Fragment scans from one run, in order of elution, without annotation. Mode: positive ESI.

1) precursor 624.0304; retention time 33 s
477.986 5.0, 540.004 12.1, 558.015 3.6, 622.029 100.0

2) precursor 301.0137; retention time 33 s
107.060 17.4, 108.067 32.9, 128.069 9.4, 158.069 5.9, 159.077 5.9, 169.061 16.3, 170.068 6.2, 184.073 6.9, 185.081 46.4, 186.089 100.0, 187.094 8.9, 204.031 24.2, 206.026 5.2, 219.042 12.0, 220.051 5.3, 221.057 65.7, 222.062 7.3, 223.054 30.9

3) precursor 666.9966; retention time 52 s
115.958 8.4, 151.933 8.2, 271.961 8.9, 286.054 9.4, 312.927 8.8, 334.922 8.4, 373.978 10.3, 415.971 8.1, 456.001 10.7, 498.020 10.1, 541.999 8.4, 564.961 10.6, 585.691 11.6, 602.016 27.4, 622.023 100.0, 622.287 8.2, 623.033 19.8, 637.005 8.2

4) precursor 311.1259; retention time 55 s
113.961 9.0, 114.088 14.2, 129.976 8.8, 152.038 18.1, 152.064 10.4, 156.818 11.9, 158.002 8.7, 170.047 30.9, 174.897 11.9, 188.059 28.6, 198.044 97.6, 198.088 13.5, 206.068 12.2, 216.052 100.0, 217.056 14.8, 233.883 9.8, 234.066 13.8, 299.102 14.9

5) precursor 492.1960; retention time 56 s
170.046 18.8, 172.042 90.7, 173.045 15.5, 188.057 17.6, 190.053 100.0, 208.063 36.7, 265.122 28.2, 266.028 30.5, 283.132 50.6, 284.040 55.2, 285.044 15.1, 285.127 76.7, 301.141 38.7, 302.051 44.7, 303.137 68.6, 304.139 18.0, 379.115 28.7, 397.128 27.7

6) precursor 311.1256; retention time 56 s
133.970 15.6, 148.970 10.0, 150.055 19.6, 152.040 31.2, 159.060 16.1, 170.048 77.1, 177.054 10.0, 188.032 10.0, 188.058 39.9, 198.042 93.3, 198.091 28.2, 200.106 13.1, 206.070 21.4, 216.053 100.0, 227.048 11.3, 234.062 48.0, 237.998 10.2, 252.067 11.1

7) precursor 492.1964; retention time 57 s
170.046 11.7, 172.043 100.0, 188.058 18.2, 190.053 84.2, 208.063 47.9, 265.119 21.5, 266.031 34.0, 283.130 48.1, 284.040 50.5, 284.133 11.8, 285.126 67.0, 286.128 12.8, 301.142 21.9, 302.049 39.0, 303.137 71.0, 304.139 14.2, 379.112 42.0, 397.126 15.4

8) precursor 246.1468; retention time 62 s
107.048 6.6, 114.090 16.3, 132.101 6.3, 133.065 8.5, 136.073 100.0, 142.071 11.5, 144.074 6.5, 150.019 7.0, 151.073 95.4, 152.036 33.2, 160.078 25.9, 170.049 52.7, 171.049 11.8, 178.921 6.5, 185.026 7.1, 188.058 38.5, 199.116 14.0, 206.071 18.8

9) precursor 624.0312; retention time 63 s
393.968 3.4, 477.988 4.8, 540.004 12.4, 558.014 4.2, 622.028 100.0

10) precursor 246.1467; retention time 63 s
102.895 5.4, 114.092 14.8, 132.107 5.9, 133.064 15.3, 134.059 5.1, 136.072 100.0, 142.070 15.3, 151.074 56.8, 151.098 6.9, 152.037 13.1, 156.031 5.4, 160.078 22.9, 170.046 41.8, 176.085 5.1, 188.058 30.2, 199.115 15.3, 206.066 7.2, 208.123 5.5

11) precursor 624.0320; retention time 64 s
393.968 3.4, 475.992 3.1, 477.987 5.0, 540.004 12.6, 558.014 4.2, 622.028 100.0

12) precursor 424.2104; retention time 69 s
152.037 4.0, 170.047 7.1, 188.058 3.8, 198.042 100.0, 199.047 10.6, 216.053 88.7, 217.056 4.2, 218.055 3.6, 234.063 29.3, 311.126 26.3, 312.131 6.6, 329.139 5.2

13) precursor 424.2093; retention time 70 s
152.038 5.1, 170.046 10.1, 188.057 9.5, 198.042 95.5, 199.045 7.8, 200.044 3.1, 216.053 100.0, 217.056 6.1, 234.063 28.0, 235.063 3.2, 311.126 31.9, 312.126 5.1, 329.137 7.8

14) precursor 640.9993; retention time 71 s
168.036 13.5, 231.962 12.6, 281.090 12.9, 288.079 14.2, 315.973 14.2, 317.973 14.9, 320.982 14.2, 334.894 12.9, 340.174 13.7, 393.976 24.0, 405.122 13.1, 429.969 17.7, 431.991 14.2, 440.427 21.1, 539.999 15.7, 601.957 17.3, 602.018 100.0, 603.025 14.2

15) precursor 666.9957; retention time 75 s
105.040 9.4, 247.962 12.9, 252.933 11.6, 305.980 12.1, 313.241 10.1, 438.985 10.8, 475.996 12.1, 477.985 11.9, 485.191 9.9, 507.088 10.4, 520.021 9.7, 552.497 10.4, 562.009 14.5, 583.015 9.4, 602.015 25.5, 604.007 9.4, 622.024 100.0, 623.037 17.1

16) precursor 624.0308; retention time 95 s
393.968 3.3, 475.990 3.2, 477.988 5.1, 540.004 12.7, 558.014 4.1, 622.028 100.0

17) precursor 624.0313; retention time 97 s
393.968 3.3, 477.987 5.4, 540.004 13.2, 558.015 4.1, 622.029 100.0

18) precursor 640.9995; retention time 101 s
239.248 12.5, 269.900 13.9, 276.973 12.7, 288.929 13.9, 327.993 12.5, 336.948 19.0, 352.940 13.9, 371.975 12.9, 447.922 12.3, 518.003 30.3, 540.007 20.3, 542.006 17.2, 562.008 17.4, 574.994 12.1, 582.007 18.4, 602.021 100.0, 619.962 14.3, 622.009 12.3

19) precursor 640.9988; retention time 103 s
97.067 9.3, 274.929 10.7, 279.982 13.2, 285.171 9.9, 290.923 10.1, 299.987 10.5, 329.968 10.7, 351.954 9.5, 371.974 10.9, 518.003 16.0, 536.610 9.5, 540.003 12.6, 540.989 12.9, 542.117 9.8, 562.004 15.7, 582.008 15.0, 602.021 100.0, 603.020 27.9

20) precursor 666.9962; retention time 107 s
152.055 9.2, 182.969 9.1, 206.966 8.7, 298.014 10.7, 408.156 11.8, 439.897 12.3, 455.132 9.1, 475.995 9.9, 480.016 8.7, 515.281 10.4, 540.010 9.5, 541.018 9.7, 561.998 10.5, 599.949 9.9, 602.020 37.2, 622.024 100.0, 623.020 11.0, 648.991 9.1

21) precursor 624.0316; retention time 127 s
393.968 3.2, 475.991 3.0, 477.987 5.3, 540.004 12.1, 558.013 4.1, 622.029 100.0

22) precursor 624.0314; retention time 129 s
393.968 3.2, 477.987 4.8, 540.004 12.3, 558.014 4.0, 622.028 100.0

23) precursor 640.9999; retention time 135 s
110.074 10.3, 152.060 9.7, 214.986 10.1, 336.919 12.0, 354.986 9.8, 371.977 11.3, 373.958 10.0, 435.991 18.4, 446.455 11.4, 455.980 20.7, 538.010 14.0, 540.001 17.1, 541.991 17.2, 558.022 11.0, 601.835 9.8, 602.022 100.0, 603.020 22.9, 620.176 11.4

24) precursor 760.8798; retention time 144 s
141.103 21.8, 169.094 38.5, 213.086 34.8, 241.082 36.1, 259.090 31.0, 342.126 100.0, 360.139 26.0, 408.220 31.9, 413.163 44.9, 431.172 20.7, 444.243 20.0, 540.000 21.8, 612.337 34.8, 677.964 38.5, 683.355 26.6, 695.973 37.4, 721.946 38.3, 739.957 40.1

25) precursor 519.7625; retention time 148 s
129.102 57.5, 139.088 31.2, 141.067 53.8, 159.075 36.0, 198.087 100.0, 199.106 22.6, 207.108 19.5, 213.084 21.1, 214.078 18.0, 216.097 24.0, 251.115 26.8, 258.136 19.0, 271.138 21.5, 276.171 34.5, 300.132 21.3, 324.130 22.2, 357.207 35.6, 374.239 33.0

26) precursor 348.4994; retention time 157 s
115.076 92.4, 120.993 88.6, 121.084 82.3, 122.099 89.8, 129.105 82.3, 131.070 91.2, 145.831 100.0, 152.107 97.4, 155.081 83.5, 186.166 97.4, 201.018 83.5, 229.929 92.4, 238.118 84.8, 258.898 84.8, 265.163 93.7, 268.181 89.8, 287.094 88.6, 297.088 81.0

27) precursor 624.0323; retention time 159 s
393.970 3.6, 475.992 3.4, 477.988 5.6, 540.004 13.0, 558.014 4.1, 622.029 100.0

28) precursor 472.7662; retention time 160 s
116.073 20.2, 120.081 44.9, 129.101 24.1, 143.119 28.0, 158.095 21.4, 169.133 36.0, 170.132 25.5, 173.128 21.6, 175.117 26.6, 188.135 19.7, 197.128 23.6, 215.110 30.7, 232.136 20.5, 242.148 29.4, 245.126 22.4, 314.179 24.9, 411.235 36.6, 428.256 100.0

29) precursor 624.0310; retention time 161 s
393.969 3.2, 477.987 4.7, 540.004 11.9, 558.015 3.7, 622.028 100.0

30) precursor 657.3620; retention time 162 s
156.011 48.1, 157.017 8.3, 184.108 7.7, 213.087 8.2, 215.071 7.1, 237.110 8.1, 267.119 10.4, 276.130 6.8, 285.020 18.5, 286.027 8.3, 343.170 9.4, 355.171 8.6, 358.999 9.4, 387.200 9.6, 392.918 9.7, 455.934 8.9, 622.953 9.7, 657.362 100.0

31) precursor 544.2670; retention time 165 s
120.078 31.0, 129.098 29.2, 130.065 21.4, 147.108 20.8, 156.008 100.0, 175.080 21.9, 203.114 56.9, 204.115 24.1, 230.146 29.8, 248.154 34.1, 267.109 90.0, 268.114 24.5, 282.138 22.6, 285.011 64.7, 287.014 32.3, 316.199 26.9, 344.187 34.8, 446.250 57.9

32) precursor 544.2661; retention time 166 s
108.041 22.6, 120.077 23.2, 129.099 18.8, 130.081 19.8, 156.008 100.0, 158.093 16.3, 184.069 15.7, 199.102 24.7, 201.116 31.0, 259.083 15.1, 267.110 21.2, 267.141 15.4, 285.014 69.3, 287.011 41.6, 302.179 16.3, 341.147 17.4, 344.184 15.4, 446.249 27.8

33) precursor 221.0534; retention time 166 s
107.062 34.4, 108.041 14.3, 108.065 33.2, 125.007 10.2, 129.017 9.9, 135.042 15.0, 148.079 11.0, 156.007 13.6, 157.019 12.0, 158.068 10.3, 167.958 13.5, 169.058 12.2, 185.079 100.0, 185.968 15.6, 186.085 55.6, 187.087 18.1, 219.170 11.6, 221.054 12.3

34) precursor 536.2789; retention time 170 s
120.080 72.2, 133.085 37.5, 144.076 36.0, 147.110 29.2, 166.089 24.6, 177.110 28.5, 183.063 16.3, 199.105 22.0, 206.099 50.3, 207.109 18.9, 233.159 15.5, 248.159 57.1, 251.120 100.0, 252.124 16.7, 261.160 18.8, 279.116 38.3, 282.143 20.5, 446.259 60.9

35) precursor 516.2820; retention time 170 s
121.036 10.6, 129.100 13.9, 133.062 15.4, 133.084 39.6, 146.095 28.2, 155.031 13.3, 159.097 11.8, 177.111 23.6, 189.041 11.8, 221.135 15.1, 284.143 13.9, 301.114 11.2, 353.206 12.3, 475.182 12.5, 513.274 20.5, 513.765 12.3, 514.280 11.8, 516.278 100.0

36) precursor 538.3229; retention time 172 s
102.068 79.1, 120.079 69.9, 124.078 39.7, 133.085 100.0, 166.089 24.5, 177.112 65.7, 184.068 31.3, 229.150 27.2, 233.073 25.4, 237.061 27.8, 250.028 24.2, 251.116 61.8, 263.073 26.9, 267.154 50.2, 293.136 37.9, 293.165 23.9, 295.152 30.5, 447.257 27.8

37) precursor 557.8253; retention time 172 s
102.067 98.3, 124.080 30.8, 133.085 80.6, 144.074 54.5, 166.090 40.5, 177.108 100.0, 197.121 32.4, 215.064 27.4, 221.134 43.8, 245.067 40.8, 267.116 52.2, 267.159 27.4, 281.100 42.8, 302.215 27.8, 311.136 36.5, 324.292 28.1, 327.175 29.4, 371.182 31.4

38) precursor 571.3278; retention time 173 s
133.085 100.0, 144.078 26.3, 177.112 40.5, 178.116 18.6, 184.108 23.1, 188.102 24.0, 195.111 22.3, 197.079 18.6, 199.073 21.0, 237.119 17.8, 238.124 18.8, 241.133 17.1, 249.103 18.4, 253.138 20.3, 255.114 22.3, 303.152 17.1, 335.188 17.6, 341.151 17.3

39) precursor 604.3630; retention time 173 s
102.067 40.7, 110.067 12.3, 111.071 13.3, 113.063 11.8, 117.092 13.1, 124.080 39.9, 131.072 12.6, 133.087 100.0, 139.012 12.3, 155.097 29.3, 166.089 21.1, 168.109 13.8, 175.096 13.5, 177.112 38.7, 221.138 12.3, 281.146 14.3, 307.149 11.9, 601.831 12.2

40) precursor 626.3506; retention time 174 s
102.068 4.2, 133.086 12.8, 144.078 3.6, 177.111 9.9, 188.100 3.6, 245.939 5.0, 414.977 6.1, 456.989 3.8, 477.996 4.6, 478.994 5.2, 540.005 6.8, 541.010 18.4, 542.009 5.7, 559.021 4.5, 622.029 6.3, 623.034 100.0, 624.036 37.4, 626.350 33.9

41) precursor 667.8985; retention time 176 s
55.938 30.3, 102.067 54.0, 124.080 33.1, 133.086 100.0, 134.088 36.2, 155.098 64.8, 157.118 27.9, 177.112 36.6, 178.120 29.3, 184.074 33.4, 210.113 30.3, 211.976 27.9, 273.214 27.9, 311.179 29.6, 329.181 28.2, 371.173 35.2, 602.030 50.2, 622.035 44.3

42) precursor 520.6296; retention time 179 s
102.066 100.0, 106.047 19.5, 106.065 16.8, 124.079 67.9, 129.104 16.8, 133.085 91.0, 144.077 77.9, 146.092 44.1, 159.102 21.2, 163.024 24.4, 177.113 36.1, 178.092 17.2, 178.117 24.6, 199.090 17.7, 217.098 17.4, 277.097 19.8, 312.077 20.6, 369.853 16.6

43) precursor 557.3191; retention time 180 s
102.066 36.6, 124.080 20.2, 131.069 12.0, 133.085 100.0, 134.088 16.6, 144.076 45.5, 146.093 27.7, 147.036 13.5, 155.098 15.2, 166.088 32.6, 177.110 74.2, 182.058 16.0, 188.101 16.1, 221.137 23.0, 391.189 15.2, 393.206 18.7, 555.297 18.9, 555.630 19.5

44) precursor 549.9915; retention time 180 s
102.068 35.9, 124.078 21.6, 133.085 100.0, 144.075 12.7, 146.092 13.9, 159.101 7.5, 166.092 10.5, 177.110 35.1, 178.115 5.4, 196.087 10.5, 199.115 5.6, 221.134 10.7, 232.123 7.6, 260.885 6.0, 282.191 6.1, 331.172 6.8, 360.173 5.5, 453.201 6.6

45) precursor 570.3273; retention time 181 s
102.066 27.3, 124.080 38.7, 133.086 100.0, 144.077 31.0, 146.093 16.8, 155.100 16.2, 166.088 24.2, 175.094 16.3, 177.111 66.7, 182.059 13.8, 184.070 14.9, 221.136 14.0, 305.154 10.7, 325.156 12.9, 331.161 13.6, 349.179 22.5, 437.231 16.5, 525.285 14.0

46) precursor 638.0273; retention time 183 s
89.059 7.2, 102.064 29.9, 115.072 10.3, 124.077 30.5, 133.082 100.0, 134.084 7.9, 144.071 14.7, 146.087 19.5, 152.058 9.2, 155.092 12.8, 175.088 8.8, 177.106 65.6, 188.096 15.3, 196.077 7.9, 221.131 15.7, 233.058 10.1, 321.147 7.6, 602.000 9.0

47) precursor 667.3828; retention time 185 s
102.064 55.1, 122.057 15.4, 124.077 36.6, 133.082 100.0, 134.084 11.9, 137.101 11.1, 144.071 29.0, 146.089 23.2, 155.093 40.3, 168.101 22.7, 177.107 50.3, 210.078 10.7, 221.130 11.2, 245.110 12.7, 309.159 10.7, 367.189 11.4, 369.178 18.1, 622.009 26.7

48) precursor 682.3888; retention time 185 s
102.065 90.6, 114.048 21.7, 124.076 85.3, 133.081 83.9, 134.089 26.2, 144.074 64.5, 146.091 28.2, 155.093 41.6, 166.087 64.9, 175.089 23.3, 177.106 100.0, 183.145 22.4, 219.116 22.4, 221.131 25.3, 284.166 31.1, 295.139 23.7, 385.173 28.6, 622.014 44.3

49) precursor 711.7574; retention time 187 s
102.067 25.0, 124.078 24.8, 129.102 30.6, 133.085 100.0, 146.092 19.4, 155.099 18.3, 166.092 19.6, 175.091 18.3, 177.109 50.6, 178.112 21.3, 221.134 25.9, 223.092 18.8, 227.111 21.8, 295.153 19.2, 351.181 37.3, 383.205 19.8, 385.174 21.6, 527.075 18.8

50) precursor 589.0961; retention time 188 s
102.066 44.9, 124.079 43.0, 131.068 11.6, 133.084 100.0, 138.031 7.5, 139.050 6.4, 144.074 16.2, 146.092 15.4, 152.057 6.7, 155.097 11.2, 166.087 13.0, 175.094 6.1, 177.109 27.7, 188.101 6.6, 199.124 6.9, 203.124 5.9, 210.115 6.2, 221.136 10.1

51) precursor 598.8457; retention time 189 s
102.067 38.8, 111.069 5.8, 124.078 35.2, 133.084 100.0, 134.088 6.3, 137.059 6.7, 144.076 12.7, 146.091 22.0, 155.098 15.2, 159.098 6.2, 166.086 11.5, 168.105 10.4, 177.109 40.0, 188.101 9.3, 207.783 6.3, 221.137 15.1, 233.066 6.1, 309.165 6.8

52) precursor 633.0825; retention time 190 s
102.061 43.5, 124.073 30.8, 133.077 100.0, 134.079 9.2, 138.024 5.0, 144.067 24.1, 146.085 27.6, 155.089 15.1, 159.091 5.4, 166.079 14.8, 168.094 12.7, 177.100 58.6, 178.102 5.5, 188.089 10.3, 190.106 7.8, 210.100 5.5, 221.122 16.5, 481.230 5.1

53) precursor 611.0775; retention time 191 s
102.061 68.4, 111.064 15.8, 124.072 53.0, 131.052 17.9, 133.076 100.0, 134.082 12.6, 135.090 14.5, 138.021 24.9, 146.085 39.2, 155.089 26.9, 177.099 78.3, 184.060 13.0, 188.087 18.3, 218.080 15.8, 221.123 25.0, 241.125 15.8, 311.122 19.1, 608.292 17.9

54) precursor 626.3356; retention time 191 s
102.061 9.4, 124.074 3.7, 133.077 13.7, 137.055 4.2, 144.068 7.0, 146.082 5.0, 155.087 5.1, 177.100 13.4, 188.091 3.8, 331.931 6.1, 477.961 6.9, 539.970 4.7, 540.972 8.4, 541.976 5.0, 558.978 4.9, 621.987 6.4, 622.992 100.0, 623.992 49.4

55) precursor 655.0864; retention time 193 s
87.036 7.5, 102.059 47.8, 118.995 7.5, 120.066 7.1, 124.070 30.7, 131.059 15.6, 133.074 100.0, 137.050 7.5, 144.063 9.0, 146.079 22.9, 147.022 7.9, 155.084 23.6, 160.031 7.7, 166.075 7.3, 168.091 10.7, 177.095 44.7, 221.116 14.7, 249.020 6.8

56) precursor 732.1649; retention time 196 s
102.064 51.0, 111.068 6.5, 113.056 4.8, 117.088 11.0, 124.076 57.5, 131.065 4.9, 133.081 100.0, 144.071 8.1, 146.088 31.4, 155.094 18.9, 166.083 11.0, 168.100 10.9, 175.089 8.1, 177.105 56.2, 178.110 6.9, 188.098 5.1, 199.118 5.7, 221.131 16.6

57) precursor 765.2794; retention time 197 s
102.076 37.2, 124.092 38.2, 131.079 14.1, 133.097 100.0, 144.090 18.6, 146.106 25.3, 155.113 17.9, 164.115 4.3, 166.103 12.5, 168.121 13.2, 175.111 8.4, 177.128 54.1, 178.131 6.9, 188.119 11.7, 199.143 7.2, 210.136 6.4, 221.158 20.6, 232.149 4.3

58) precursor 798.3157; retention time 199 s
89.068 5.8, 102.079 49.1, 113.071 5.9, 124.094 42.8, 131.082 8.4, 133.100 100.0, 134.102 8.9, 144.092 16.8, 146.109 30.5, 155.114 23.3, 159.119 8.6, 168.125 13.1, 175.111 7.9, 177.131 42.3, 190.142 13.0, 221.160 15.0, 232.154 6.7, 265.190 6.8

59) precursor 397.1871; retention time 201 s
115.943 26.8, 129.997 19.3, 133.051 16.6, 133.951 13.5, 153.017 9.8, 167.046 9.1, 180.976 10.1, 194.008 9.1, 204.002 100.0, 205.007 21.7, 205.998 33.7, 219.996 56.8, 221.001 12.2, 221.995 24.3, 249.129 10.2, 267.960 12.2, 298.002 9.4, 357.061 9.3

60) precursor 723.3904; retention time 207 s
102.061 37.8, 124.072 22.5, 133.077 100.0, 144.068 68.6, 155.089 21.2, 160.034 20.0, 166.077 99.4, 168.093 25.8, 177.100 66.3, 188.092 40.8, 196.070 20.7, 210.101 30.0, 221.122 21.6, 226.068 25.3, 232.111 32.3, 233.058 33.2, 254.126 23.0, 276.135 23.3

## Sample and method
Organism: Homo sapiens
Mass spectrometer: maXis
Method: organic extract, maXis
Material: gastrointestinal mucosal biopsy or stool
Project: Human dataset
